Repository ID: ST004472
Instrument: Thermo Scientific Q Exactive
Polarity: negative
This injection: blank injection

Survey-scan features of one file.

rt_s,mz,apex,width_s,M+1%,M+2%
817,103.003,1.4e6,10,4,-
821,278.000,8.5e5,34,-,-
824,235.953,8.0e5,131,-,-
829,194.905,2.2e6,7,-,-
831,134.894,8.1e6,7,-,-
831,116.928,5.7e6,9,-,-
831,136.891,2.8e6,7,-,-
831,236.952,1.4e6,9,-,-
831,135.894,9.4e5,7,6,34
831,117.928,6.3e5,11,7,-
835,158.938,9.4e5,16,-,-
835,83.025,7.6e5,156,-,-
840,156.990,1.6e8,16,5,8
840,294.902,2.8e6,15,6,22
840,96.960,2.6e6,12,-,-
840,158.970,1.4e6,16,5,10
840,142.975,9.5e5,16,6,7
840,114.980,9.4e5,18,-,-
840,252.892,7.4e5,15,-,-
840,212.957,6.1e5,13,-,-
840,132.946,5.9e5,16,-,-
840,137.996,5.4e5,18,9,8
840,236.861,5.3e5,18,-,-
842,254.967,5.7e6,13,6,15
842,352.944,3.3e6,11,8,23
842,156.927,2.1e6,8,4,8
842,310.934,2.0e6,11,6,20
842,392.879,1.3e6,11,10,26
842,408.911,1.1e6,11,9,24
842,450.921,7.0e5,11,14,31
842,490.856,5.7e5,9,9,30
842,350.869,4.5e5,13,10,26
844,157.053,1.9e6,16,5,8
844,75.008,1.5e6,87,3,3
845,156.929,1.7e6,18,-,-
845,133.014,7.6e5,27,-,-
849,98.972,7.8e5,11,-,-
849,83.025,7.0e5,11,5,-
851,134.894,1.3e6,8,-,-
851,278.929,5.7e5,8,-,-
853,126.905,3.3e6,157,-,-
853,158.939,2.2e6,13,-,-
853,94.980,9.8e5,162,-,-
853,336.970,6.0e5,7,5,-
855,140.963,3.0e6,7,-,-
855,238.993,2.6e6,15,7,7
855,96.939,1.0e6,7,-,-
855,262.955,8.1e5,7,-,-
855,278.986,7.5e5,10,-,-
855,146.965,5.5e5,5,-,-
856,116.928,1.9e7,6,-,-
856,194.905,4.9e6,6,-,-
856,236.952,2.3e6,6,-,-
856,117.928,2.2e6,8,-,-
856,276.949,1.7e6,13,4,-
856,96.999,1.4e6,14,-,-
856,246.981,1.2e6,32,-,-
856,99.926,9.8e5,8,-,-
856,396.908,8.4e5,10,-,-
856,195.905,7.8e5,6,-,-
856,232.902,7.8e5,8,-,-
856,114.934,7.0e5,10,-,-
856,360.989,6.3e5,19,-,-
856,174.947,5.9e5,13,-,-
856,118.926,5.2e5,6,-,-
856,78.981,4.7e5,6,-,-
858,194.946,7.0e6,10,-,-
858,176.935,2.4e6,9,-,-
858,146.966,1.2e6,6,-,-
858,456.845,1.1e6,9,-,-
858,434.864,7.2e5,9,-,-
858,358.952,7.0e5,14,-,-
859,96.969,1.1e8,16,0,1
859,78.959,3.6e7,16,-,-
859,216.928,1.5e7,11,-,-
859,298.931,1.2e7,13,3,3
859,198.917,4.1e6,11,-,-
859,336.887,3.9e6,10,-,-
859,314.905,2.8e6,10,-,-
859,358.869,2.2e6,10,-,-
859,418.890,1.8e6,10,-,-
859,478.827,1.3e6,7,-,-
859,500.809,9.6e5,8,-,-
859,582.812,7.2e5,8,-,-
859,304.939,6.5e5,18,-,-
859,560.830,5.6e5,8,-,-
859,500.892,4.9e5,11,-,-
861,380.934,6.5e6,13,6,-
861,320.913,4.8e6,12,3,-
861,260.892,3.4e6,11,-,-
861,440.872,2.8e6,10,-,-
861,238.910,2.4e6,13,-,-
861,462.854,1.7e6,10,-,-
861,220.899,1.6e6,11,-,-
861,522.874,1.5e6,10,-,-
861,544.856,1.2e6,10,-,-
861,280.921,1.1e6,11,-,-
861,604.877,1.1e6,11,-,-
861,484.835,1.0e6,10,-,-
861,302.902,9.9e5,12,-,-
861,380.851,8.3e5,10,-,-
861,686.797,4.7e5,11,-,-
861,686.881,4.7e5,12,-,-
862,178.972,6.3e7,17,2,1
862,99.006,6.2e6,56,-,-
862,342.895,4.6e6,14,-,-
862,424.898,4.1e6,14,-,-
862,143.991,3.6e6,8,-,-
862,648.841,1.1e6,9,-,-
862,626.860,9.8e5,11,-,-
862,566.838,9.3e5,11,-,-
862,160.962,6.2e5,15,-,-
862,547.902,4.8e5,13,-,-
862,708.862,4.7e5,9,-,-
863,260.975,3.2e7,17,4,-
863,342.978,5.9e6,20,-,-
863,402.916,4.9e6,12,6,-
863,588.904,4.1e6,13,9,2
863,506.900,4.0e6,13,9,-
863,484.919,3.5e6,12,8,-
863,320.996,3.3e6,32,-,-
863,462.937,2.0e6,17,-,-
863,566.922,1.9e6,13,12,-
863,242.965,1.5e6,19,-,-
863,386.942,1.2e6,17,-,-
863,487.923,9.5e5,11,-,-
863,544.940,8.5e5,19,-,-
863,730.845,8.5e5,11,-,-
863,465.899,8.1e5,9,-,-
863,610.885,5.4e5,13,-,-
863,221.030,5.1e5,7,-,-
863,812.847,5.0e5,12,-,-
863,225.994,4.7e5,7,-,-
865,282.957,4.0e7,21,5,2
865,119.017,7.6e6,11,-,-
865,200.954,5.5e6,20,-,-
865,468.945,2.0e6,17,-,-
865,528.924,9.5e5,12,-,-
865,648.925,8.5e5,13,-,-
865,142.996,7.3e5,35,-,-
865,122.022,5.7e5,22,-,-
865,517.933,5.4e5,8,-,-
865,121.014,4.6e5,7,-,-
865,120.016,4.5e5,11,-,-
866,670.906,2.6e6,13,17,-
866,96.938,9.5e5,11,-,-
866,774.891,7.8e5,12,-,-
867,364.960,2.8e7,22,6,2
867,402.999,3.5e6,31,-,-
867,752.910,1.4e6,13,9,-
867,328.984,1.1e6,47,-,-
867,118.969,8.9e5,38,-,-
867,610.930,6.5e5,9,-,-
867,626.943,6.4e5,14,-,-
867,693.976,6.2e5,16,-,-
867,509.946,5.9e5,16,-,-
867,142.073,5.7e5,12,-,-
867,558.935,5.7e5,11,-,-
867,262.979,5.5e5,17,-,-
867,424.981,5.5e5,21,-,-
867,640.937,5.1e5,8,-,-
869,632.951,3.5e6,20,10,-
869,116.972,2.5e6,38,-,-
869,580.958,1.5e6,13,-,-
869,498.955,1.5e6,12,-,-
869,539.957,1.4e6,14,-,-
869,569.926,7.4e5,12,-,-
869,692.889,6.8e5,13,-,-
869,651.928,6.8e5,9,-,-
869,856.894,6.3e5,12,-,-
869,599.936,4.5e5,5,-,-
870,446.963,1.7e7,23,10,3
870,528.966,1.1e7,23,10,4
870,610.969,7.1e6,26,13,-
870,127.001,3.5e6,44,9,-
870,796.959,2.9e6,30,17,-
870,550.948,2.7e6,17,-,-
870,304.856,1.7e6,13,-,-
870,603.972,1.3e6,29,-,-
870,673.952,1.2e6,12,-,-
870,562.970,8.9e5,21,-,-
870,662.961,6.8e5,10,-,-
870,834.912,6.1e5,13,-,-
870,703.962,5.0e5,8,-,-
870,582.966,4.8e5,6,-,-
870,486.005,4.7e5,14,-,-
870,581.460,4.6e5,12,-,-
871,692.972,3.7e6,27,-,-
871,714.954,3.5e6,27,17,-
871,960.964,1.2e6,37,-,-
871,591.949,8.3e5,14,36,-
871,836.947,5.1e5,9,57,-
871,856.977,4.9e5,15,-,-
871,604.473,4.7e5,27,-,-
872,878.961,1.7e6,38,25,-
872,685.975,1.4e6,36,-,-
872,774.975,1.3e6,35,25,-
872,621.960,1.1e6,16,-,-
872,727.478,4.5e5,12,-,-
874,119.017,5.2e6,7,5,-
